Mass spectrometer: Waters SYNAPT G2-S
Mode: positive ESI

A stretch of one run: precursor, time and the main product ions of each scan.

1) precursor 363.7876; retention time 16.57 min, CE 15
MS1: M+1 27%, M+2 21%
large [>10%]: 128.8711; 143.9610; 171.8532; 172.8606; 173.8681; 174.1280; 183.8025; 185.8005; 197.8401; 217.8645; 228.8030; 234.8839; 245.8043; 246.8094; 274.7992; 319.7930; 335.2666; 338.8127

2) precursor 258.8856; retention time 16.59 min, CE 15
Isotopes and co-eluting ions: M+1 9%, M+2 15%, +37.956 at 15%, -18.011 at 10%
large [>10%]: 111.8662; 114.9161; 126.8784; 127.8647; 128.8742; 144.9302; 145.8763; 155.9039; 157.8951; 158.8672; 173.8905; 187.8304; 191.8698; 201.8874; 203.8361; 207.0976; 219.8917; 248.9657

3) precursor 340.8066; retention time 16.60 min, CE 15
large [>10%]: 132.9061; 168.9207; 174.0117; 180.9526; 189.8472; 190.8386; 204.8309; 208.8339; 233.8407; 234.8445; 235.8807; 237.8482; 252.8414; 260.8894; 264.8034; 276.8350; 280.8750; 327.9627

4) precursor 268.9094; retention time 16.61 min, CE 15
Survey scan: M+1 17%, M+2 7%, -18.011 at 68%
large [>10%]: 107.9628; 113.9033; 128.8953; 152.8995; 154.8950; 156.8858; 167.8679; 172.8632; 174.9036; 182.9336; 189.8680; 204.9072; 206.9495; 209.8781; 210.1214; 210.8773; 241.7948; 266.0905

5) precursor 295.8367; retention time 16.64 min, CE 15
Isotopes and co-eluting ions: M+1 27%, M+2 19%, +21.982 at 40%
large [>10%]: 111.8684; 120.9548; 169.8621; 171.8606; 171.8750; 173.8690; 186.8385; 189.8692; 194.9587; 196.1100; 203.8294; 203.8361; 207.8775; 220.8748; 236.8215; 237.8851; 260.7911; 261.8203

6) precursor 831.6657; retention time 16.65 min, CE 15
large [>10%]: 481.7061; 523.2872; 539.8820; 558.7318; 607.3596; 632.6303; 648.8782; 658.2867; 660.7334; 675.0133; 695.6286; 713.5797; 720.2991; 763.9261; 768.5521; 769.3944; 804.4683; 820.0302

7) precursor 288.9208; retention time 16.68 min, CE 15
large [>10%]: 107.9891; 112.9900; 116.8744; 127.8641; 127.8948; 128.8709; 128.8751; 144.8677; 145.8682; 158.8686; 169.0961; 172.8587; 172.8660; 174.0312; 175.0684; 199.1148; 212.8715; 229.8742

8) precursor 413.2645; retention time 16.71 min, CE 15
large [>10%]: 260.7679; 261.7770; 265.8058; 267.8152; 276.7602; 285.8223; 291.8265; 299.8059; 301.1418; 305.7628; 312.8093; 327.7986; 327.8120; 349.7515; 351.7583; 355.7941; 357.7982; 371.9531

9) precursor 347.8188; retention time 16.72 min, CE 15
large [>10%]: 136.0622; 156.8897; 204.8299; 204.8366; 205.1730; 205.8345; 222.8412; 238.0479; 248.8229; 254.2483; 258.8260; 265.8323; 266.8276; 277.8124; 293.8155; 299.0693; 311.8302; 335.6891

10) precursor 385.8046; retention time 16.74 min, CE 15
large [>10%]: 185.0146; 206.8269; 221.8685; 228.8607; 277.8363; 283.8422; 285.7989; 285.8199; 297.8428; 297.9878; 304.7985; 309.8017; 313.8657; 325.8147; 326.8231; 326.8450; 327.8090; 329.8381

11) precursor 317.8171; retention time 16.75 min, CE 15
large [>10%]: 121.9997; 138.9134; 145.8658; 171.8554; 172.8606; 173.8704; 182.9987; 183.8192; 185.8399; 186.0748; 189.8829; 202.8669; 216.8408; 218.9303; 240.9250; 262.8451; 272.7637; 279.0209

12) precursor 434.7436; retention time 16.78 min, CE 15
large [>10%]: 150.0210; 156.8895; 168.0099; 182.9011; 188.8574; 200.8176; 233.0643; 244.7974; 246.8322; 264.8169; 279.7663; 281.8029; 281.8380; 322.8769; 324.8366; 330.8608; 337.8172; 407.9266

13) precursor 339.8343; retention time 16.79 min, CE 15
large [>10%]: 132.9012; 156.8891; 173.1294; 173.8721; 182.0461; 185.1021; 185.8371; 187.8312; 189.8709; 192.8397; 202.8263; 207.8339; 208.8465; 211.8451; 233.8627; 276.8273; 278.8349; 335.8047

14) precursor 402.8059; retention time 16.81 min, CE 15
large [>10%]: 143.0882; 161.9478; 164.9308; 182.0840; 189.9859; 209.8769; 228.7985; 228.8150; 230.8537; 244.9955; 250.8129; 251.8095; 284.8689; 295.8129; 326.8086; 333.7809; 339.8005; 359.0127

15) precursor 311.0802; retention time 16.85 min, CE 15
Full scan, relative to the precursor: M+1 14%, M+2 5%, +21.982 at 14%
large [>10%]: 127.8551; 136.0577; 156.0146; 156.0765; 164.8627; 191.8670; 204.8251; 209.8728; 210.8717; 211.8696; 211.8783; 212.8385; 221.1769; 227.8833; 233.8311; 250.8988; 251.8974; 252.9020

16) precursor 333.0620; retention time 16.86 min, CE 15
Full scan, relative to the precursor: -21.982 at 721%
large [>10%]: 111.9842; 133.0275; 140.9149; 140.9205; 162.9189; 183.8029; 185.8336; 186.8294; 187.8354; 188.8393; 200.8424; 202.0713; 203.8311; 204.8400; 214.9147; 220.8493; 233.8409; 317.8526

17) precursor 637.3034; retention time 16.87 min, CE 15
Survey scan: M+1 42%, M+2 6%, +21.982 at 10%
large [>10%]: 136.0663; 153.9786; 203.8080; 239.1738; 320.9835; 376.1688; 398.3192; 418.7570; 457.7258; 465.3001; 471.6635; 471.6856; 536.6606; 537.6684; 559.6130; 575.6086; 619.1709; 627.4678

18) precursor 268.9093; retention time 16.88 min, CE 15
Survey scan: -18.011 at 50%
large [>10%]: 112.9006; 144.0789; 159.0947; 180.8695; 198.9358; 200.9301; 200.9631; 209.8791; 212.1149; 235.8258; 248.9946

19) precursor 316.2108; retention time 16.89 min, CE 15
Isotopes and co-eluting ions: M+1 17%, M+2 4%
large [>10%]: 119.0843; 188.8303; 189.1667; 192.9398; 200.7973; 205.8442; 209.8774; 215.8255; 218.8655; 232.8295; 236.8584; 237.8821; 243.0865; 256.8731; 278.8276; 282.8834; 287.1029; 311.7995

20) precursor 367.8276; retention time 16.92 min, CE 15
large [>10%]: 188.8367; 189.8555; 196.8298; 199.0194; 206.8329; 222.8801; 247.8061; 256.8178; 262.7781; 271.8489; 289.8063; 289.8321; 289.8458; 304.6688; 307.8466; 311.8095; 311.8378; 331.8016

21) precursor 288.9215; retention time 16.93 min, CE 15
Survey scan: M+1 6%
large [>10%]: 128.8749; 132.9074; 137.9646; 147.0073; 150.9186; 180.8938; 186.8767; 190.8750; 202.8668; 212.2281; 212.8642; 212.8706; 213.8796; 217.8641; 220.9061; 228.8842; 229.8736; 280.7679

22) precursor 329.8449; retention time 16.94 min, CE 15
large [>10%]: 127.8625; 132.9047; 154.9356; 163.0332; 187.8314; 188.8383; 194.8773; 196.8818; 200.0457; 216.8486; 235.8473; 241.9339; 249.8338; 269.8422; 275.2663; 294.1627; 294.8828; 306.7726

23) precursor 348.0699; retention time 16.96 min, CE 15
large [>10%]: 136.0613; 174.9056; 204.8335; 222.8378; 248.8299; 249.8343; 266.8380; 284.8456
small [<10%]: 101.9044; 126.0826; 157.8975; 190.0289; 199.8559; 213.8298; 222.8446; 246.7796; 265.8284; 293.8260

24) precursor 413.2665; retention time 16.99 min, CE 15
large [>10%]: 197.0194; 204.8332; 222.8417; 248.8223; 249.8387; 251.8118; 265.8135; 266.8014; 267.8003; 267.8212; 277.9292; 280.7764; 281.8044; 284.7822; 284.8431; 306.7697; 327.8057; 327.8326

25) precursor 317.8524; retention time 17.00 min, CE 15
large [>10%]: 144.8674; 156.8915; 160.8596; 170.9904; 172.8633; 186.8495; 198.8370; 212.8334; 213.8705; 218.8707; 220.8861; 229.8653; 237.8720; 238.8876; 246.8959; 246.9088; 280.8163; 305.1698

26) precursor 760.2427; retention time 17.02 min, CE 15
large [>10%]: 158.9623; 218.0646; 302.1120; 438.7793; 493.7157; 518.6931; 563.7351; 574.6569; 581.6542; 627.6530; 631.6739; 633.5888; 661.2678; 668.3410; 681.6036; 715.6492; 722.5989; 726.6229

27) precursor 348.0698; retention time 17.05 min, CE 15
large [>10%]: 136.0610; 156.8897; 202.8966; 204.8353; 205.8345; 249.8270; 258.8248; 262.2720; 266.8316; 267.8286; 311.8403
small [<10%]: 157.8955; 205.8288; 212.8198; 251.1752; 258.8356; 269.3105; 310.8074

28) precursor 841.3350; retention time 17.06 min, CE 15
large [>10%]: 226.1545; 302.8394; 330.8687; 398.2614; 440.7699; 462.7400; 474.7192; 486.7672; 567.6296; 599.5796; 630.2683; 634.7031; 642.6188; 680.6053; 694.5698; 726.9576; 764.1711; 772.5859

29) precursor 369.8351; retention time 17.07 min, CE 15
large [>10%]: 122.0265; 143.8613; 189.8406; 192.8340; 196.8113; 213.8634; 235.8390; 260.8247; 264.7977; 264.8041; 266.8072; 269.8346; 272.2629; 278.8305; 283.8791; 290.8031; 294.7931; 307.8466

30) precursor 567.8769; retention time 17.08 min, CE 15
large [>10%]: 226.9551; 287.9639; 342.0429; 343.3144; 357.8047; 361.6998; 369.6980; 374.1826; 383.0599; 431.7975; 455.6889; 462.0891; 470.6876; 490.7185; 499.7508; 503.7038; 505.7095; 515.3201

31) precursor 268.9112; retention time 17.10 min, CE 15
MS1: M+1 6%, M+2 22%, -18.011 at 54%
large [>10%]: 133.0782; 136.0752; 147.8121; 172.8544; 183.9400; 186.9209; 232.8739; 241.2730

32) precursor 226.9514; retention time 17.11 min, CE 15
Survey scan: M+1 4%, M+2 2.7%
large [>10%]: 207.3710

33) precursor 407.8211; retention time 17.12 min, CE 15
large [>10%]: 156.8921; 176.8891; 204.8376; 230.9840; 233.8470; 244.7865; 244.8206; 249.8262; 257.7965; 264.8024; 286.7705; 304.8474; 322.8366; 326.7961; 332.8055; 339.9805; 344.8011; 349.7576

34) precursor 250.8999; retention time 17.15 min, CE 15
large [>10%]: 132.9033; 147.1062; 148.9090; 149.9022; 151.9173; 175.8819; 194.9151; 208.8015

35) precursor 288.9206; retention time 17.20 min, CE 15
large [>10%]: 131.8606; 132.9063; 156.8641; 162.9129; 164.8773; 172.8602; 174.9469; 186.8874; 187.8885; 188.8903; 212.7988; 212.8693; 217.1106; 231.8621; 232.9067; 258.8708

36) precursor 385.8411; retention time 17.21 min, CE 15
large [>10%]: 112.0858; 178.9413; 208.8457; 213.8250; 246.8093; 252.9051; 254.8369; 254.8463; 257.8198; 277.8307; 283.8230; 286.7898; 292.8789; 298.7993; 327.8132; 341.7682; 349.8548; 369.8326

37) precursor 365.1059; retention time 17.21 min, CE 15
large [>10%]: 126.0519; 185.7972; 189.8650; 220.9332; 227.8350; 236.8755; 244.7980; 245.8444; 260.0924; 284.7937; 285.7934; 289.8330; 290.8120; 304.8287; 307.8032; 323.8170; 342.3481; 345.8636

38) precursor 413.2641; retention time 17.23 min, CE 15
large [>10%]: 178.0449; 204.8304; 246.8011; 265.8099; 276.7687; 282.8084; 283.8195; 324.8243; 324.8449; 327.8081; 347.8393; 348.3856; 350.1079; 355.7965; 355.8079; 357.7989; 377.7852; 383.1287

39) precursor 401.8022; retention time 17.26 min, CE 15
large [>10%]: 144.9381; 170.2182; 189.9781; 212.8419; 223.8326; 270.8638; 283.8091; 292.8489; 296.7941; 314.8052; 325.8002; 327.7179; 346.7965; 347.7946; 355.9311; 364.8425; 374.0448; 386.8051

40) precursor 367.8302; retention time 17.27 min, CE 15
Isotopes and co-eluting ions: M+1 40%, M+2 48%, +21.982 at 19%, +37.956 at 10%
large [>10%]: 111.8665; 172.9023; 203.8376; 212.9120; 222.8447; 233.8375; 234.8402; 234.9303; 249.8373; 250.7990; 250.8296; 252.2171; 257.8211; 269.8036; 291.8288; 306.8550; 307.8582; 341.6791

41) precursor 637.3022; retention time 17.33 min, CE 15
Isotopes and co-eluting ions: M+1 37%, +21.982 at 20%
large [>10%]: 239.0496; 334.8060; 344.7483; 347.9036; 391.7598; 416.7722; 445.3000; 456.7353; 479.5115; 506.7693; 525.1658; 525.6991; 527.8346; 560.6765; 575.6503; 575.7003; 620.6403; 632.5571

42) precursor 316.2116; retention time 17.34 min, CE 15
large [>10%]: 128.8703; 144.9249; 159.0831; 171.8904; 172.9953; 191.8288; 191.8470; 193.0320; 207.8390; 230.8758; 231.8289; 233.8622; 236.8752; 242.9276; 253.8354; 260.8869; 264.8647; 290.9264

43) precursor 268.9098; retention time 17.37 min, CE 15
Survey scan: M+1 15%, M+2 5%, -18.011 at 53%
large [>10%]: 112.9446; 138.9066; 141.9189; 184.0793; 184.8619; 190.9059; 255.7494

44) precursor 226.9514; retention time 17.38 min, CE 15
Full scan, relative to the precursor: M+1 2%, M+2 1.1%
large [>10%]: 111.9003; 132.9058; 149.9077; 192.9793

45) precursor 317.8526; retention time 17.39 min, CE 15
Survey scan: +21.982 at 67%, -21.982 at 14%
large [>10%]: 127.8634; 172.8578; 173.9626; 174.8992; 184.8867; 190.8523; 192.7761; 203.2349; 218.9625; 230.8658; 235.8684; 235.8806; 236.8382; 244.2648; 253.8146; 263.8490; 264.7978; 300.8847

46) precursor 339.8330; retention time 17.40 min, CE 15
large [>10%]: 126.8985; 158.8906; 173.8774; 175.0619; 186.8356; 188.8332; 189.8296; 189.8407; 189.8723; 190.8369; 198.8307; 208.8377; 219.8498; 223.8469; 233.8306; 264.0628; 279.8289; 294.8379

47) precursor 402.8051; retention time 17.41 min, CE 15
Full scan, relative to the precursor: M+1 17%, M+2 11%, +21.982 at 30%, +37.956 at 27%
large [>10%]: 128.8977; 136.0588; 188.1258; 194.8783; 256.8376; 264.8012; 280.8832; 294.8008; 295.8129; 298.8087; 301.8341; 309.7949; 317.2974; 334.8261; 353.3740; 356.7984; 384.9983; 400.6648

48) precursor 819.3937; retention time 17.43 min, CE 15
large [>10%]: 323.2670; 324.9679; 327.6662; 477.8268; 546.2520; 603.6335; 617.0982; 665.7239; 676.1428; 677.7747; 688.6082; 696.1500; 703.7573; 719.5532; 727.6177; 733.0126; 785.8247; 790.3588

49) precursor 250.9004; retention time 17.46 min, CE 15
large [>10%]: 105.0727; 148.0847; 172.8789; 187.8311; 223.0996

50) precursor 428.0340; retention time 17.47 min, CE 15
large [>10%]: 136.0594; 136.0633; 210.0854; 224.9134; 242.8527; 280.7540; 290.8031; 292.8630; 292.8994; 305.7758; 324.8334; 325.7702; 326.7705; 342.8023; 347.8279; 370.1096; 411.8040; 418.7155

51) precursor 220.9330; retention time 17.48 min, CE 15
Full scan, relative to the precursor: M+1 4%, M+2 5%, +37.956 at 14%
large [>10%]: 187.8285; 188.2469

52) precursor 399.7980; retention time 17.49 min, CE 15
large [>10%]: 136.0639; 172.8624; 190.8694; 214.8520; 249.8042; 268.8436; 274.7950; 274.8168; 276.8277; 287.9572; 295.8035; 296.8202; 308.8622; 313.8187; 321.7551; 334.8261; 343.8058; 365.7990

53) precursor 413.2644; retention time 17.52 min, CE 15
large [>10%]: 171.1167; 188.8925; 198.8371; 213.8378; 240.9169; 247.2387; 265.8075; 283.8126; 284.8187; 288.3410; 294.7933; 300.0738; 324.7907; 324.8163; 353.8261; 355.8108; 356.8190; 367.8389

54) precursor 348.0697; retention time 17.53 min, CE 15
large [>10%]: 136.0643; 204.8324; 250.8200; 266.8361; 289.8381
small [<10%]: 158.9062; 190.8712; 198.9282; 205.7610; 218.8232; 231.8619; 258.8349; 264.8369; 267.8186; 284.8487; 291.8513; 303.7879; 309.7972

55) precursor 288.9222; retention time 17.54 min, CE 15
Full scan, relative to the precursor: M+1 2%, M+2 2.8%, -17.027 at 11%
large [>10%]: 126.9157; 128.8765; 160.8624; 162.9050; 172.8607; 182.9261; 187.9512; 197.9444; 205.1623; 206.1508; 206.9043; 212.8689; 229.8741; 252.8962; 270.9214

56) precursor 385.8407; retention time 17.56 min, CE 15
large [>10%]: 188.8634; 190.0746; 222.8147; 254.8453; 256.8493; 270.8281; 277.8386; 278.8460; 281.8317; 285.8174; 294.8379; 299.1463; 300.8315; 304.8056; 311.8283; 317.1301; 323.2545; 325.8020

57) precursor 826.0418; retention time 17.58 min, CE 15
large [>10%]: 196.0793; 490.7774; 493.8082; 501.6776; 512.9998; 528.7109; 538.7079; 555.6715; 582.6825; 586.6092; 596.9963; 683.5566; 691.1256; 718.6205; 725.6346; 747.5151; 811.7236; 819.2642

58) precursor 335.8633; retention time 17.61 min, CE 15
large [>10%]: 134.9139; 140.8652; 144.9722; 166.9752; 187.8334; 192.0372; 224.9109; 233.0528; 234.8445; 239.9135; 256.8531; 261.1474; 261.8153; 272.8961; 287.7187; 290.8738; 292.8642; 315.1849

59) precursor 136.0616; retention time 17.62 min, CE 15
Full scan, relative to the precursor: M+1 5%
large [>10%]: 129.1603

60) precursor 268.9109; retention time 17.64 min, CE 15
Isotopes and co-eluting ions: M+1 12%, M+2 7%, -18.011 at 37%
large [>10%]: 124.9801; 125.1565; 128.8914; 138.0185; 175.9167; 198.9265; 210.8838; 212.8857

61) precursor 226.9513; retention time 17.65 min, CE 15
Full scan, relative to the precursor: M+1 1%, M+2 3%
large [>10%]: 100.3259; 115.9638; 210.1463

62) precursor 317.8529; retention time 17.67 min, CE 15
large [>10%]: 111.8665; 114.0379; 126.1360; 134.0596; 135.0815; 144.8739; 171.8590; 180.8926; 184.8938; 193.8397; 211.8735; 212.8358; 213.8793; 216.8335; 228.9108; 236.8369; 244.8563; 276.8793

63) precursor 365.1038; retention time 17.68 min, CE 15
large [>10%]: 179.8547; 185.9716; 188.8632; 189.9799; 218.8331; 231.8354; 234.9218; 242.8323; 246.7968; 257.8527; 260.7678; 270.8135; 290.8476; 291.8326; 302.0336; 302.8509; 307.8430; 319.9035

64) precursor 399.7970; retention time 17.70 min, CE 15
large [>10%]: 117.9115; 240.8716; 248.8356; 250.8349; 254.8461; 257.1147; 267.0466; 269.8070; 277.8284; 286.9146; 288.8868; 295.8110; 318.8586; 319.7667; 337.8347; 353.7945; 356.9016; 361.0296

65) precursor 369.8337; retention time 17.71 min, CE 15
large [>10%]: 103.9620; 174.8836; 181.0995; 184.0523; 192.8609; 204.8314; 204.8733; 236.9156; 248.8248; 250.2409; 250.8385; 265.8062; 278.8470; 291.8335; 311.7859; 313.8113; 315.7882; 322.3631

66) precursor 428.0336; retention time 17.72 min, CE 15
large [>10%]: 112.1506; 119.0327; 136.0615; 161.9355; 165.8976; 200.8825; 205.8394; 206.8960; 211.8810; 224.9063; 248.8252; 251.1255; 280.8017; 326.8011; 347.8188; 364.7790; 374.7664; 398.0246

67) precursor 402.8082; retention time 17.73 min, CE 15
large [>10%]: 119.0332; 129.8819; 168.8807; 178.9102; 182.0272; 194.8756; 206.8257; 250.7966; 251.8232; 255.8485; 266.8006; 276.8248; 283.7998; 317.8192; 328.8043; 333.0449; 337.8422; 357.8108

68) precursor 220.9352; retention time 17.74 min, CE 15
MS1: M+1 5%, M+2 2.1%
large [>10%]: 134.9063; 152.9098

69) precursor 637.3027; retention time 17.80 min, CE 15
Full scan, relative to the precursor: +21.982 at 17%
large [>10%]: 291.0637; 298.0102; 323.9767; 326.9581; 328.8501; 344.4234; 372.7592; 413.7435; 435.7320; 437.2268; 441.0313; 495.7835; 517.7327; 554.7638; 571.9114; 592.6616; 593.7488; 621.8417

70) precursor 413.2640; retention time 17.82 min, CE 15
large [>10%]: 164.9306; 204.8350; 205.8349; 214.9768; 222.8440; 256.8281; 257.8192; 260.7624; 265.8087; 283.8181; 296.8643; 297.8173; 307.8018; 324.7650; 354.8149; 355.7973; 356.8004; 367.7657

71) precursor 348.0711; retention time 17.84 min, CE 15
large [>10%]: 112.8987; 132.9044; 136.0628; 157.8783; 157.8922; 177.8241; 198.8401; 199.8770; 204.8342; 212.8374; 224.8473; 249.8400; 255.0445; 256.8509; 258.9986; 265.8300; 266.8350; 289.8347

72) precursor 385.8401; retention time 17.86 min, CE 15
large [>10%]: 158.0541; 166.0805; 184.2304; 202.0302; 210.8454; 235.8509; 250.9154; 254.8407; 264.7976; 265.8049; 266.7922; 280.8673; 288.2909; 294.8123; 296.8192; 300.1835; 323.8341; 340.8071

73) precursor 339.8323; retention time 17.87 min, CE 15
large [>10%]: 109.9786; 171.8570; 171.9596; 186.9878; 191.8272; 191.8458; 192.9586; 194.8334; 204.8396; 206.8988; 216.8867; 230.8399; 234.8662; 249.8504; 276.8280; 294.7932; 304.7179; 314.8993

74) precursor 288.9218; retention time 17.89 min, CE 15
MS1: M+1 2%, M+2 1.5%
large [>10%]: 100.8497; 104.9596; 125.0415; 130.9197; 132.9052; 154.0625; 162.9117; 173.8725; 177.1652; 186.8771; 195.8742; 210.8219; 210.8663; 211.8737; 212.8735; 229.8772; 234.9915; 272.8863
